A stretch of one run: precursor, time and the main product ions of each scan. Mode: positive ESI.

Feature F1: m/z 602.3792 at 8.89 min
Very strong (>70%): [159.116]
Strong (30-70%): [157.098, 160.088, 187.148, 197.133, 221.159, 222.160, 225.144, 284.218, 310.294]

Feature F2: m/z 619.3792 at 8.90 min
Very strong (>70%): [221.153, 287.203, 352.234]
Strong (30-70%): [171.113, 181.119, 200.156, 223.153, 225.148, 538.378, 619.386]

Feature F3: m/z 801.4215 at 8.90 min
Very strong (>70%): [519.295]
Strong (30-70%): [184.073]
Medium (10-30%): [502.354, 520.374, 551.279]
Weak (<10%): [335.254, 485.250, 520.284, 521.303, 523.261]

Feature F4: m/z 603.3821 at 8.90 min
Very strong (>70%): [171.115, 197.138]
Strong (30-70%): [159.116, 161.126, 167.107, 181.121, 217.168, 266.262, 273.191, 461.406]

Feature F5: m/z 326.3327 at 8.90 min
Very strong (>70%): [243.883]
Strong (30-70%): [245.879]
Weak (<10%): [215.889, 244.883, 246.885, 285.111]

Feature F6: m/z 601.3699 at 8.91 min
Very strong (>70%): [159.116, 221.149]
Strong (30-70%): [157.099, 167.109, 169.104, 175.148, 197.135, 203.145, 210.137, 211.150]

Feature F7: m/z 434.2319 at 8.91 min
Very strong (>70%): [221.153]
Strong (30-70%): [183.116, 247.171, 355.223, 391.261, 393.296]
Medium (10-30%): [286.189, 299.202, 355.168, 415.333]

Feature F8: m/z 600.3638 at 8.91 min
Very strong (>70%): [157.101, 221.154, 233.156]
Strong (30-70%): [159.118, 161.095, 169.098, 171.118, 183.116, 197.134, 211.148]

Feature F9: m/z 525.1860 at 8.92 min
Very strong (>70%): [327.204]
Strong (30-70%): [177.119, 247.959, 272.275, 308.199, 308.858, 487.235, 488.248, 491.346]
Medium (10-30%): [235.237]

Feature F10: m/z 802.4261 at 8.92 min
Very strong (>70%): [184.071]
Strong (30-70%): [520.375]
Medium (10-30%): [520.349, 521.369, 551.286]
Weak (<10%): [159.116, 519.287, 551.261, 559.311, 600.838]

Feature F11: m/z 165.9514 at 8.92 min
Very strong (>70%): [153.068, 163.820]

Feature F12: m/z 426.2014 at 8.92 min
Very strong (>70%): [311.295]
Strong (30-70%): [309.278]
Medium (10-30%): [410.439]
Weak (<10%): [301.137, 310.288, 315.125, 324.325, 385.182, 392.430, 411.439]

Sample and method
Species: Zostera marina
Sample: material: leaf; method: UPLC-QTOF DDA MS/MS, 1 uL injection; extract: surface-free whole leaf, methanol ASE
Project: Zostera 171106 CDWpeak 150-1200mz
Accession: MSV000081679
